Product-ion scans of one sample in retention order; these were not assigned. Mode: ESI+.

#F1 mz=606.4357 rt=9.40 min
276.1593 999, 336.1806 469, 322.1685 453, 606.4332 402, 258.1533 365, 217.1219 359, 235.1346 301, 434.2878 238, 277.1595 223, 494.3123 141

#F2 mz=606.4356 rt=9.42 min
276.1584 999, 322.1671 603, 336.1776 435, 258.1471 421, 235.1342 397, 434.2954 375, 217.1217 294, 606.4373 294, 259.1501 288, 277.1637 244

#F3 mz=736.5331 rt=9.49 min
736.5339 999, 719.5186 39, 733.5190 24, 184.0727 22, 720.5051 21, 598.4894 19, 593.3779 18, 594.3763 17, 734.5161 17, 282.2796 16

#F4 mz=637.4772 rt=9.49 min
381.2722 999, 269.1494 708, 553.4182 645, 353.2075 585, 465.3293 547, 223.1451 512, 423.2847 486, 177.0556 387, 329.1725 379, 311.1649 375

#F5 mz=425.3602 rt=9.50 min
425.3601 999, 255.1809 69, 275.2730 65, 187.1497 52, 201.1261 51, 423.4771 46, 411.3559 43, 409.3445 40, 303.2707 39, 187.1113 33

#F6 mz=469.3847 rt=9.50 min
469.3859 999, 466.4942 46, 228.1450 27, 201.1647 26, 436.3662 21, 435.4357 19, 393.3549 18, 233.1544 18, 420.3170 17, 239.1777 16

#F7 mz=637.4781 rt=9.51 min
381.2729 999, 223.1464 576, 353.2074 501, 311.1610 273, 382.2831 270, 441.2917 257, 525.3513 245, 553.4159 236, 335.1998 201, 363.2622 200

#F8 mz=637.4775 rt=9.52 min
353.2079 999, 223.1443 737, 465.3278 716, 381.2765 626, 423.2867 612, 269.1502 533, 251.1425 508, 635.4727 327, 311.1592 307, 578.4507 277

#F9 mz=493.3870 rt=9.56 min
459.4275 999, 303.3034 839, 363.3202 734, 387.3530 580, 398.3425 502, 194.1198 475, 362.1982 469, 434.3707 469, 475.3800 447, 259.2411 442

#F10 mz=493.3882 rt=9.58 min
363.3368 999, 381.0739 903, 311.2871 822, 207.0940 806, 447.3803 766, 201.1644 757, 459.4227 750, 428.3711 741, 464.4833 725, 317.2862 717

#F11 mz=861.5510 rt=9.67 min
415.1755 999, 527.3009 802, 471.2378 755, 528.3028 266, 416.1784 250, 563.2281 228, 472.2400 184, 619.2909 172, 731.4164 142, 675.3521 132

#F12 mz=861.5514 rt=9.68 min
415.1747 999, 527.2991 766, 471.2393 703, 528.3001 291, 563.2286 268, 472.2377 250, 416.1783 180, 675.3521 160, 619.2871 141, 731.4136 137

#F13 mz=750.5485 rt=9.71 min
750.5466 999, 611.5051 40, 245.2261 33, 306.1706 32, 733.5396 31, 711.9514 28, 277.2164 27, 239.2340 25, 288.1526 25, 748.5812 24

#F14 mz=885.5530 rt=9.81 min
885.5540 999, 377.2704 31, 369.2945 31, 844.0001 28, 575.2659 28, 883.6006 27, 207.1396 26, 437.2645 26, 475.2971 26, 286.1205 25

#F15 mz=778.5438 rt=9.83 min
184.0741 999, 719.5135 869, 693.9966 713, 381.2634 689, 593.3742 463, 438.2281 389, 370.1674 257, 778.5434 245, 363.2532 223, 506.2910 216

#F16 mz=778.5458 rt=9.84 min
184.0746 999, 719.5152 556, 693.9935 499, 593.3758 340, 720.5172 237, 371.1700 182, 778.5411 171, 579.3600 169, 776.5385 139, 396.1810 130

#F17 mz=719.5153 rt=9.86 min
719.5149 999, 575.5051 745, 593.3756 673, 576.4985 361, 717.4555 356, 467.2285 330, 453.2122 255, 594.3823 242, 184.0728 226, 577.5192 218

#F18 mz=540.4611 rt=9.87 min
522.4483 999, 540.4583 574, 538.4905 238, 262.2546 204, 189.0959 182, 504.4359 182, 383.1820 180, 335.2928 177, 174.1121 175, 354.3814 173

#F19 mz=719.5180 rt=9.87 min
593.3687 999, 579.3605 813, 719.5117 695, 453.2166 612, 327.0716 533, 575.5059 460, 576.5028 422, 454.2287 281, 717.5301 271, 594.3904 242

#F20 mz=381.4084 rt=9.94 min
298.3102 999, 299.3063 138, 250.0417 106, 199.9646 99, 310.8118 89, 272.0943 81, 235.1674 72, 379.2087 69, 353.2028 60, 251.0455 58

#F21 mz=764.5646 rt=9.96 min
764.5645 999, 705.5386 61, 761.5951 53, 385.7900 41, 347.2393 40, 693.9937 40, 575.5033 36, 299.2623 30, 184.0699 29, 239.2392 28

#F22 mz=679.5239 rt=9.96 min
391.2579 999, 409.2731 449, 521.3939 357, 595.4548 305, 679.5172 276, 437.3296 225, 677.4866 211, 522.3920 209, 596.4570 179, 392.2766 170

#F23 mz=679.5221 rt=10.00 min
335.1981 999, 676.5679 440, 677.4764 417, 679.5223 307, 596.4813 280, 677.5704 280, 465.3237 275, 563.5021 264, 595.4765 262, 391.2466 260

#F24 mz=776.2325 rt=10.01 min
355.0700 999, 184.0730 491, 299.0611 364, 359.0289 355, 356.0704 329, 285.0096 271, 223.0640 243, 429.0887 223, 357.0674 200, 371.0988 168

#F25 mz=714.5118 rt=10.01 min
573.4906 999, 575.4995 490, 538.5222 318, 574.4990 240, 576.5011 142, 285.0952 132, 278.2528 124, 678.5846 117, 697.6026 108, 235.1796 97

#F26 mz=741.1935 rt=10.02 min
299.0603 999, 359.0267 703, 239.0897 376, 415.0297 371, 281.0517 313, 355.0765 277, 341.0131 273, 285.0086 246, 739.4489 237, 343.0081 229

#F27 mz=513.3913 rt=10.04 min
235.0929 999, 236.0961 219, 513.3954 89, 237.0962 73, 207.1307 72, 191.1612 71, 235.1339 62, 269.1039 57, 316.3007 57, 351.3663 46

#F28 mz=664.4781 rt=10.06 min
664.4796 999, 552.3568 746, 662.4985 414, 553.3605 358, 440.2274 277, 492.3337 236, 380.2044 206, 550.3799 108, 337.2791 104, 441.2373 98

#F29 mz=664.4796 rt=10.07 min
664.4774 999, 552.3466 698, 662.4997 404, 553.3533 254, 380.2078 214, 440.2286 179, 396.2428 161, 372.2648 132, 508.3691 122, 277.2164 111

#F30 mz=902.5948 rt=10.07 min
902.5966 999, 623.2538 391, 624.2550 205, 605.2368 171, 406.1867 132, 606.2416 108, 407.1932 91, 625.2375 85, 545.2241 84, 900.5850 77

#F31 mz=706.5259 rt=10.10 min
706.5253 999, 594.4001 516, 482.2716 368, 595.4045 246, 563.5001 202, 590.5228 130, 704.5104 129, 537.4853 125, 703.5002 120, 313.2693 116

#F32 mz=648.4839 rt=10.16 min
378.2268 999, 304.1548 691, 286.1448 539, 406.2192 436, 190.1218 344, 287.1495 213, 188.1074 178, 309.2022 171, 177.0877 162, 350.1643 158

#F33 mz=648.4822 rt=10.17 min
286.1436 999, 378.2278 746, 190.1223 370, 304.1534 312, 406.2248 277, 350.1585 274, 490.3538 263, 322.1667 258, 360.2159 216, 434.2902 216

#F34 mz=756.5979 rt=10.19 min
276.2690 999, 184.0738 381, 558.5265 224, 277.2703 195, 259.2423 186, 300.2888 180, 294.2798 163, 396.3457 147, 559.5312 133, 560.5390 101

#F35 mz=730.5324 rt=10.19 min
730.5291 999, 589.5176 410, 195.0032 332, 239.0917 293, 237.0785 190, 281.1034 172, 257.1035 147, 240.0969 144, 538.4971 144, 728.4995 139

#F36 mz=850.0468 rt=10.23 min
808.0026 999, 809.0048 220, 846.6530 76, 705.4965 55, 847.6423 54, 810.0045 53, 575.5077 51, 847.5425 41, 382.2198 37, 779.5776 35

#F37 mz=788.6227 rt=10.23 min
608.5593 999, 184.0755 309, 609.5709 255, 590.5472 212, 262.2491 198, 280.2591 191, 263.2456 142, 591.5565 127, 281.2620 119, 298.2739 114

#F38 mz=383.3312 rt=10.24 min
383.3296 999, 365.3195 149, 224.1317 139, 297.3297 104, 252.0638 102, 237.1089 99, 286.1513 99, 309.2542 96, 185.1357 94, 253.1973 89

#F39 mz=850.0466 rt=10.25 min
808.0017 999, 809.0043 191, 846.6468 110, 705.4984 86, 847.6280 45, 575.5019 40, 706.5096 39, 409.3463 31, 355.0751 31, 580.3713 31

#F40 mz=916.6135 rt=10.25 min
916.6135 999, 914.6011 96, 857.5967 87, 378.1896 73, 379.1873 71, 901.5498 69, 591.2529 54, 856.5860 50, 314.1747 42, 913.6454 39

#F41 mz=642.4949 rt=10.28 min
211.0583 999, 229.0736 764, 286.2027 653, 314.1955 569, 202.0753 440, 230.0732 379, 184.0640 259, 332.2031 253, 398.3320 247, 193.0482 245

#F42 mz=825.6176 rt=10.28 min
334.1651 999, 352.1727 466, 288.1562 233, 332.1472 194, 306.1652 182, 480.3263 175, 335.1664 153, 270.1580 108, 368.2058 100, 293.1031 85

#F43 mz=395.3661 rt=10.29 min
229.2572 999, 175.1172 752, 329.3376 727, 202.1715 670, 241.1976 620, 255.2302 607, 233.2182 544, 187.1427 525, 211.1474 474, 237.0375 474

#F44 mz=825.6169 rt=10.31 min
334.1653 999, 352.1747 515, 335.1690 330, 353.1777 219, 332.1497 167, 306.1719 147, 316.1532 120, 289.1609 117, 288.1561 110, 823.5699 81

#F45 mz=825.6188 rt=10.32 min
334.1635 999, 352.1754 734, 306.1681 147, 288.1606 141, 335.1729 127, 353.1754 101, 316.1580 95, 307.1768 75, 332.1501 71, 770.5481 64

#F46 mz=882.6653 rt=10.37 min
607.2543 999, 547.2317 737, 882.6625 559, 606.2481 219, 608.2591 177, 548.2336 174, 579.2608 76, 857.5850 53, 575.4938 49, 576.5021 48

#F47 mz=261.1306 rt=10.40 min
261.1298 999, 235.0835 135, 174.0645 101, 184.0964 101, 203.1732 101, 186.0474 75, 177.0958 64

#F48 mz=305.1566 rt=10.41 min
305.1544 999, 268.9930 173, 180.0963 167, 231.8841 149, 290.1249 118, 222.8681 109, 210.9855 95, 274.0916 56

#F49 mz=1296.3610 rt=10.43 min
371.1013 999, 429.0873 676, 356.0698 656, 355.0707 605, 299.0637 594, 445.1203 573, 430.0900 488, 359.0288 376, 372.1056 371, 373.0928 278

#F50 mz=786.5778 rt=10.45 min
184.0736 999, 575.5032 469, 337.2725 457, 784.4761 182, 313.2689 113, 186.0803 103, 338.2780 102, 576.5057 100, 184.1208 97, 786.5835 96

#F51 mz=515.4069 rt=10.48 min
483.3794 999, 515.4072 961, 484.3846 312, 485.3893 28

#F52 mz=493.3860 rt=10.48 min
493.3848 999, 381.2612 940, 269.1386 242, 382.2615 225, 383.2624 65, 239.1079 51, 395.4312 46, 460.4409 46, 361.1821 46, 476.3060 43

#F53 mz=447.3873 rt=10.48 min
393.3500 999, 411.3616 623, 394.3539 310, 187.1503 263, 381.3519 256, 197.1373 248, 225.1651 245, 213.1618 210, 215.1443 190, 253.1937 183

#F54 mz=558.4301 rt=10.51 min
526.4041 999, 527.4088 405, 528.4175 222, 515.4083 70, 529.4163 50, 516.4083 24

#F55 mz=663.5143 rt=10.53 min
663.5162 999, 660.5041 108, 661.4677 87, 351.2521 62, 551.3521 52, 661.5049 48, 603.4524 44, 661.6269 36, 227.0900 33, 523.4737 32

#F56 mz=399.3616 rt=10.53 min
381.3505 999, 399.3584 801, 303.3064 558, 201.1619 351, 177.1306 343, 191.1781 304, 241.2005 259, 382.3477 231, 199.1440 225, 175.1434 187

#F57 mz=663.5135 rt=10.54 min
663.5186 999, 351.2517 104, 661.4663 94, 313.2760 68, 603.4493 45, 661.6398 41, 660.5072 37, 551.3537 34, 523.4780 31, 408.2713 30

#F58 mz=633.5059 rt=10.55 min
633.5005 999, 631.4929 193, 616.5204 106, 314.2882 93, 275.2117 86, 630.5204 85, 412.3575 84, 347.2216 80, 217.1195 78, 321.2352 77

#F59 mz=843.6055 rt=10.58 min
843.6020 999, 783.6052 390, 664.5831 234, 575.5035 204, 210.0771 147, 785.5705 112, 608.4437 111, 841.6535 103, 260.2389 101, 643.5881 97

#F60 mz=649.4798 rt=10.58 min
649.4855 999, 262.1068 181, 468.3483 172, 647.4564 104, 276.2300 95, 234.1096 94, 647.3609 88, 647.6279 75, 390.3450 70, 261.2170 69

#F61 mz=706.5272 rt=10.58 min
706.5292 999, 704.6136 610, 550.4172 387, 594.4008 252, 537.5004 213, 193.1238 168, 551.5080 156, 449.3425 152, 551.4059 145, 280.2684 139

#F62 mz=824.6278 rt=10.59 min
824.6241 999, 822.0230 340, 435.2822 260, 821.5975 211, 495.3051 198, 436.2905 182, 626.5854 164, 650.4776 161, 345.2179 151, 334.1212 136

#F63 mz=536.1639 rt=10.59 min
299.0615 999, 281.0533 331, 344.9823 230, 415.0381 201, 300.0636 188, 326.9735 186, 282.2790 134, 345.9746 102, 416.0413 100, 252.2602 91

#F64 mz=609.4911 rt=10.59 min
495.2647 999, 439.2001 548, 496.2657 295, 383.1345 191, 551.3396 180, 313.2761 178, 607.5843 109, 324.2832 104, 327.0812 102, 421.4439 102

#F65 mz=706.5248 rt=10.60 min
704.6184 999, 706.5222 964, 177.0856 626, 338.2370 444, 594.4051 301, 265.1777 296, 337.2314 282, 537.4934 264, 703.5803 258, 428.3087 247

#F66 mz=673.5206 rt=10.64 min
337.2352 999, 177.0877 790, 265.1780 505, 193.1202 439, 497.3790 246, 575.5117 231, 425.3198 165, 338.2397 163, 671.6156 142, 353.2663 137

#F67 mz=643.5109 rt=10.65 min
177.0875 999, 193.1172 784, 337.2329 592, 497.3817 299, 338.2346 229, 498.3825 170, 353.2632 98, 265.1740 87, 178.0895 78, 293.1855 70

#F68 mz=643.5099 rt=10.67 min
177.0863 999, 193.1203 990, 337.2390 942, 497.3826 542, 338.2413 383, 178.0922 235, 498.3908 172, 209.1461 147, 279.2458 139, 371.2709 129

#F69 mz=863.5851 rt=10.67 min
863.5827 999, 861.5744 219, 680.6115 155, 663.5931 86, 861.6271 85, 803.5690 75, 698.6252 72, 859.6050 60, 263.2040 60, 283.2433 60

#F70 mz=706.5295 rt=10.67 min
706.5331 999, 594.4010 628, 595.3946 322, 426.3009 311, 589.5168 271, 362.1895 228, 427.3194 201, 703.5422 175, 482.2850 166, 704.5374 166

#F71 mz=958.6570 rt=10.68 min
958.6567 999, 898.6484 189, 407.1876 158, 956.6394 127, 899.6501 104, 391.1631 74, 955.7241 71, 707.7679 63, 242.2869 58, 287.0557 57

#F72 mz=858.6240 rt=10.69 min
311.1117 999, 858.6141 612, 367.1725 510, 309.0943 326, 676.6217 237, 293.1022 229, 329.1309 214, 247.1028 209, 854.6477 201, 368.1812 197

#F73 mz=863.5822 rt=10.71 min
863.5851 999, 803.5679 311, 311.1157 220, 861.5789 140, 293.1053 113, 846.6572 111, 334.1650 100, 575.5138 89, 313.1183 84, 293.1756 80

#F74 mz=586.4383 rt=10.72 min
474.3127 999, 475.3176 374, 418.2480 289, 530.3759 247, 531.3748 90, 419.2553 64, 476.3179 54, 362.1875 53, 532.3764 32, 586.4431 31

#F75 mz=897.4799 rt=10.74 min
563.2279 999, 619.2892 845, 675.3521 588, 564.2258 397, 620.2891 305, 676.3589 246, 415.1822 153, 471.2347 119, 732.4139 94, 731.4201 92

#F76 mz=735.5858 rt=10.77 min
391.2553 999, 521.3910 991, 392.2620 612, 732.4147 481, 651.5216 387, 735.5860 370, 409.2641 274, 733.5177 272, 733.4176 270, 733.5800 201

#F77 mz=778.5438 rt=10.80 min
184.0734 999, 778.5514 828, 693.9865 628, 775.5309 526, 370.1633 475, 267.0808 425, 438.2289 416, 450.2264 340, 424.2124 259, 355.0688 240

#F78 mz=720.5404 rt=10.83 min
720.5397 999, 608.4147 539, 609.4169 174, 496.2872 117, 436.2745 116, 497.2953 70, 548.3948 64, 278.1361 61, 718.6452 56, 195.0018 55

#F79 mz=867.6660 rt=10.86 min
362.1594 999, 380.1692 629, 363.1632 275, 865.6074 200, 436.2282 194, 381.1781 123, 334.1669 118, 300.1612 116, 272.1583 106, 316.1490 94

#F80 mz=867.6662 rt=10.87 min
362.1605 999, 380.1696 769, 363.1630 309, 436.2293 196, 865.6238 159, 290.1724 121, 360.1407 120, 316.1511 114, 437.2365 99, 323.1104 88

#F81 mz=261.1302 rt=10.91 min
261.1338 999, 228.8916 146, 174.1005 125, 239.0094 84, 185.0782 81

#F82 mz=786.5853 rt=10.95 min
786.5861 999, 184.0739 272, 674.4686 88, 784.5835 76, 575.5015 64, 348.1837 62, 482.3867 58, 675.4587 51, 481.3913 48, 291.1403 45

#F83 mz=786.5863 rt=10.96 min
786.5844 999, 184.0746 347, 784.5647 193, 575.5067 113, 674.4537 75, 481.3856 63, 290.1493 48, 291.1400 45, 783.6153 45, 246.1495 44

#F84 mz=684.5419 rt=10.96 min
239.0545 999, 241.0707 944, 221.0452 755, 223.0587 599, 197.0786 377, 195.0663 273, 240.0585 207, 682.4822 174, 563.4943 163, 222.0467 145

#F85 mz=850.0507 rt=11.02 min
807.9957 999, 809.0092 370, 705.4993 344, 706.5063 148, 371.1062 138, 595.4307 135, 425.3786 127, 831.6747 124, 691.4904 116, 211.1147 114

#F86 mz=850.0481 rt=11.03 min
808.0015 999, 705.5057 379, 355.0670 181, 847.5911 107, 832.6331 104, 809.0237 97, 217.0986 90, 225.1677 84, 213.1552 82, 706.6724 76

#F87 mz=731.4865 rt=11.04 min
195.0010 999, 701.5842 644, 537.4869 558, 391.2664 446, 729.5865 342, 702.5848 300, 539.4984 291, 728.5192 282, 184.0750 254, 538.4786 214

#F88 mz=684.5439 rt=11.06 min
239.0547 999, 221.0478 333, 223.0562 255, 241.0644 244, 211.0715 174, 682.6174 134, 295.1217 130, 682.5578 128, 179.0291 125, 242.0750 116

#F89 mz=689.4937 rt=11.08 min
689.4952 999, 577.3741 249, 578.3724 98, 241.0700 64, 575.4987 63, 465.2443 52, 215.0444 51, 197.0869 50, 217.1945 50, 579.3860 42

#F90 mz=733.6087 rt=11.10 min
701.5815 999, 702.5823 639, 733.6094 639, 195.0004 360, 537.4888 209, 730.6082 165, 593.3705 145, 731.5634 144, 665.5813 141, 201.1675 137

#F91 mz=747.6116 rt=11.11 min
747.6101 999, 194.9992 178, 733.5289 153, 313.2705 133, 745.6099 133, 745.6599 117, 552.4931 70, 730.7919 70, 690.5254 59, 611.3138 59

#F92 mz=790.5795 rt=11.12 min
790.5815 999, 733.5329 157, 721.6283 123, 734.5942 120, 295.1192 109, 788.4872 105, 786.5861 103, 786.6224 103, 788.5734 101, 726.6533 89

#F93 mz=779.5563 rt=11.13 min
779.5627 999, 184.0742 476, 720.6064 278, 438.2248 240, 721.4769 219, 450.2281 214, 370.1645 209, 597.4917 188, 439.2256 165, 693.9953 157

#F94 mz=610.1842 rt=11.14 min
355.0687 999, 299.0608 441, 285.0104 362, 239.0938 357, 418.9963 307, 356.0670 304, 266.9975 285, 400.9852 251, 357.0648 211, 300.0640 197

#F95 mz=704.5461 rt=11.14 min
286.1403 999, 322.1628 911, 434.2862 826, 304.1538 589, 462.2869 499, 190.1171 245, 325.1976 220, 561.4811 217, 416.2825 202, 639.5032 185

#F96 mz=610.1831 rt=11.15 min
355.0700 999, 285.0097 550, 356.0714 410, 239.0948 404, 299.0622 402, 400.9868 218, 418.9951 215, 357.0690 212, 267.0019 182, 281.0504 165

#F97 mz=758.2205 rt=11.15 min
299.0620 999, 184.0751 395, 415.0380 383, 359.0303 356, 341.0217 254, 355.0713 252, 416.0372 251, 239.0918 244, 281.0516 216, 300.0589 208

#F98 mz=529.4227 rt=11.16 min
529.4222 999, 497.3958 884, 498.3994 398, 499.4020 61, 246.1897 29, 515.4064 23

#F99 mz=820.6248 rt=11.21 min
820.6270 999, 818.5880 103, 818.6644 91, 596.9941 85, 817.6323 83, 264.0696 77, 817.5386 76, 222.0188 75, 817.6739 72, 496.3267 65

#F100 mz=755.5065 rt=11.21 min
299.0614 999, 184.0711 595, 359.0303 583, 415.0397 497, 281.0456 365, 225.0442 302, 355.0732 296, 755.5053 215, 239.0938 212, 753.4658 179

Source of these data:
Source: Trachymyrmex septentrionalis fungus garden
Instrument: maXis
Sample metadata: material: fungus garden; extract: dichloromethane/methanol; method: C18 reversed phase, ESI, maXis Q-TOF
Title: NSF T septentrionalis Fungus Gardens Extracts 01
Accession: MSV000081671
